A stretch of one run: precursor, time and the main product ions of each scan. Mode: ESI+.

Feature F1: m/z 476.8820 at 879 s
<peak_mz>59.0666 86.0984 88.1136 263.0178 296.9037 345.0835 347.9855 356.9229 356.9445 398.9648 416.9610 416.9837 417.0370 441.3136 458.8762</peak_mz>
<int>14.4 11.6 41.1 20.3 32.3 58.1 11.7 35.4 82.7 100.0 51.1 89.4 51.1 13.1 26.8</int>

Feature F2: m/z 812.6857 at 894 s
<peak_mz>184.0732 207.9977 264.2680 605.5469 614.6188 627.5335 629.5436 632.6295 650.6432 714.6295 725.5057 752.4713 753.5481 794.6844</peak_mz>
<int>23.4 34.6 18.0 21.1 12.4 48.7 6.3 45.2 12.4 3.5 13.7 3.9 14.1 100.0</int>

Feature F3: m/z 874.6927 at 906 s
<peak_mz>184.0726 575.5012 577.5139 601.5148 603.5323 689.6428 857.7565</peak_mz>
<int>7.4 66.8 41.6 49.1 16.8 100.0 8.2</int>

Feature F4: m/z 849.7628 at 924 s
<peak_mz>549.4882 550.4896 551.5004 552.5046 575.5024 576.5057 577.5172 578.5208 604.5331 664.6199 762.5945 832.7471 849.7686</peak_mz>
<int>7.1 12.6 3.8 7.0 14.6 30.0 7.0 13.1 2.0 2.0 3.9 1.4 100.0</int>

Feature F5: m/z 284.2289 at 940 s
<peak_mz>88.1132 102.1276 114.9613 133.0875 183.1111 197.1317 199.1792 201.1610 224.0516 225.1211 239.1480 242.1489 249.1835 266.1801 267.1415 267.1887 267.2326 284.2314</peak_mz>
<int>100.0 5.7 6.6 7.5 5.5 9.4 18.0 6.0 5.1 6.2 25.8 8.3 8.0 5.2 14.6 7.8 8.5 72.8</int>

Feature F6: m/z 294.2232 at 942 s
<peak_mz>88.1131 102.1289 103.1297 113.9506 131.9569 161.0955 165.0548 174.0063 175.1119 193.1215 203.1044 221.1168 234.0587 235.1718 259.1165 276.1955 277.1794 277.2285</peak_mz>
<int>22.8 27.7 9.7 19.0 23.9 59.5 16.1 26.6 9.4 17.0 34.7 100.0 25.0 12.9 13.8 9.1 64.8 14.0</int>

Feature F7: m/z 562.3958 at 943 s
<peak_mz>88.1133 102.1278 250.1738 345.0985 399.2628 475.2761 477.2299 482.4084 502.1415 502.1808 502.3039 504.1948 526.1825 527.3649 527.8998 545.3287 560.5925 562.3983</peak_mz>
<int>18.5 2.4 1.1 1.3 1.2 2.1 1.5 1.6 1.3 1.8 3.3 1.7 1.4 2.0 2.0 1.9 3.9 100.0</int>

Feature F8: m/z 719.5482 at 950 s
<peak_mz>184.0731 329.1588 413.2617 463.2196 578.5213 604.5353 621.4805 702.5095 719.5394</peak_mz>
<int>5.3 4.7 4.2 5.2 33.9 91.3 6.8 5.9 100.0</int>

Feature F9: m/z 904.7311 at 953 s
<peak_mz>577.5178 602.5208 603.5322 604.5362 605.5442 606.5450 607.5621 627.5361 631.5633 887.8038 901.9227 904.7417</peak_mz>
<int>4.2 1.9 23.7 20.4 50.1 2.1 1.9 1.6 4.6 2.6 1.7 100.0</int>

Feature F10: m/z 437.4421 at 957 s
<peak_mz>88.1134 102.1280 149.0238 150.0276 256.9630 339.2900 350.2133 350.3425 377.1973 377.2430 392.2869 419.2567 437.4468</peak_mz>
<int>100.0 5.4 13.0 6.1 13.0 35.8 8.5 13.2 16.0 5.3 17.7 9.8 79.9</int>

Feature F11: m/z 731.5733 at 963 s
<peak_mz>184.0727 294.3157 307.3042 308.3016 339.2884 340.2915 392.2893 393.2946 462.2945 463.2978 572.5404 589.5484 590.5549 633.5739 713.5787 731.5811</peak_mz>
<int>9.9 0.9 0.7 0.6 14.4 15.5 8.4 7.0 1.0 1.1 0.5 0.9 8.1 1.1 2.1 100.0</int>

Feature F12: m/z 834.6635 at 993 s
<peak_mz>184.0732 561.4841 563.4969 575.5048 649.5180 651.5955 661.6118 719.6780 747.4866 771.4856 774.5341 775.5643 834.6723</peak_mz>
<int>1.3 1.1 1.0 0.8 1.7 0.7 2.8 1.3 11.8 0.6 1.1 0.6 100.0</int>

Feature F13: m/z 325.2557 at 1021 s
<peak_mz>84.0822 88.1131 102.1276 127.0872 196.1107 196.1409 208.1710 220.9692 222.9745 223.1081 224.1360 224.1717 238.1546 242.1869 264.9936 266.1805 308.1798 308.2592</peak_mz>
<int>6.7 100.0 3.2 5.9 3.1 3.2 6.7 3.6 3.1 13.3 3.3 8.8 13.9 10.8 14.3 3.2 6.0 7.5</int>

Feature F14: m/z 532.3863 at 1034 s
<peak_mz>115.0219 143.0160 329.2132 403.2351 515.3528 515.4120 532.3835</peak_mz>
<int>3.4 25.0 32.5 3.4 7.8 100.0 41.8</int>

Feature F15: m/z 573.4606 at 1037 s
<peak_mz>59.0630 88.1124 356.2828 413.2651 415.2752 453.1682 453.1879 513.2152 513.2460 538.4795 556.4307 573.4653</peak_mz>
<int>17.2 1.3 1.6 2.0 2.5 2.4 3.6 1.6 1.8 1.3 1.3 100.0</int>

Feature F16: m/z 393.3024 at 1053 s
<peak_mz>57.0726 71.0869 113.1329 121.0291 149.0229 150.0266 151.0281 167.0329 168.0361 169.0388 280.1614 281.1644</peak_mz>
<int>3.7 4.6 3.1 3.1 100.0 93.3 58.7 11.3 11.3 9.5 7.0 9.5</int>

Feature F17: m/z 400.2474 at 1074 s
<peak_mz>88.1130 271.1540 383.2801 400.2472</peak_mz>
<int>100.0 19.2 19.7 58.5</int>

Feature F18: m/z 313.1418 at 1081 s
<peak_mz>88.1139 91.0553 121.0242 149.0234 205.0860 212.1195 234.8813 239.0741 296.1971 313.1438</peak_mz>
<int>3.9 71.8 3.2 100.0 24.4 3.2 5.2 6.5 4.6 41.4</int>

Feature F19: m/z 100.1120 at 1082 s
<peak_mz>53.0424 55.0573 83.0874 100.1142</peak_mz>
<int>4.3 100.0 77.3 86.7</int>

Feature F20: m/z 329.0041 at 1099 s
<peak_mz>59.0652 80.9720 88.1132 98.9845 100.9881 174.9935 176.9865 183.0771 250.9964 252.9954 268.9781 269.0730 294.2063 312.1598 329.0056</peak_mz>
<int>3.9 3.9 7.4 100.0 5.6 41.2 16.6 4.4 28.9 35.5 5.1 3.6 6.3 4.1 89.7</int>

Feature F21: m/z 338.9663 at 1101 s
<peak_mz>98.9761 102.1272 158.9953 159.0319 172.9451 174.9367 180.9778 214.9522 218.9392 219.0172 219.0527 252.1754 256.9640 260.9424 278.9457 278.9828 279.0459 338.9677</peak_mz>
<int>42.5 7.1 81.5 8.5 7.8 10.9 15.0 7.4 5.6 38.9 11.2 7.5 100.0 5.2 6.7 10.5 19.8 91.0</int>

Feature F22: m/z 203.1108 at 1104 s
<peak_mz>82.9988 83.9995 101.0087 101.9507 102.0938 102.1306 111.0063 125.0288 143.0183 143.0551 144.0577 161.0674 161.0985 161.9670 173.1066 203.1110</peak_mz>
<int>100.0 3.4 79.4 5.2 4.2 3.2 4.2 3.6 20.4 95.7 3.4 7.1 5.3 3.8 3.3 39.0</int>

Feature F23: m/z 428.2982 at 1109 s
<peak_mz>88.1138 100.1138 102.1294 121.0617 133.0860 165.0868 185.1130 271.1499 299.1542 307.9200 313.2654 341.2167 367.9515 383.3273 411.2267 411.2525 411.2797 428.2953</peak_mz>
<int>37.3 18.2 40.6 7.1 4.9 3.1 3.8 15.1 7.7 12.7 3.2 3.4 3.9 15.0 3.7 3.7 4.9 100.0</int>

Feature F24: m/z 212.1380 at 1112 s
<peak_mz>58.0647 84.0827 89.0622 107.0692 125.0694 127.0858 128.0473 129.1391 133.0856 151.1026 153.0607 170.0885 170.1251 170.1332 177.1116 195.1233 212.1376</peak_mz>
<int>3.3 9.5 17.1 3.2 3.5 5.4 11.9 5.6 15.4 3.0 3.8 9.3 6.3 3.0 7.8 100.0 46.9</int>

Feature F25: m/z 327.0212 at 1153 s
<peak_mz>77.0410 80.9753 88.1132 98.9849 100.1130 146.9207 152.0621 153.0702 155.0800 168.0552 174.9915 215.0267 228.0935 233.0366 250.9991 251.0461 310.1716 310.2312</peak_mz>
<int>3.1 4.3 11.7 100.0 3.0 3.7 12.5 8.6 3.3 4.5 56.2 14.6 4.9 6.5 59.0 9.8 7.3 3.5</int>

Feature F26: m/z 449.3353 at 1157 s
<peak_mz>59.0633 84.0788 88.1117 89.1160 214.9490 238.9526 257.0139 282.9336 283.0179 326.9427 327.0241 366.2212 368.3414 386.3463 388.9751 389.0392 405.0264 449.3368</peak_mz>
<int>28.3 2.0 4.1 2.6 3.2 8.4 2.6 2.7 3.6 4.9 3.9 1.6 1.0 5.3 2.1 2.1 2.2 100.0</int>

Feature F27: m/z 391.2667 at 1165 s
<peak_mz>149.0229 167.0334 279.1587</peak_mz>
<int>100.0 12.9 7.6</int>

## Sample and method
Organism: Mus musculus
Study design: Lipidomics of plasma, kidney, sciatic nerve and retina from control (db/m) and diabetic (db/db) mice. The study compares diabetic with control animals within each tissue to look at microvascular complications.
Sample: health: control; material: sciatic nerve; genotype: db/m; enos background: +/+
Title: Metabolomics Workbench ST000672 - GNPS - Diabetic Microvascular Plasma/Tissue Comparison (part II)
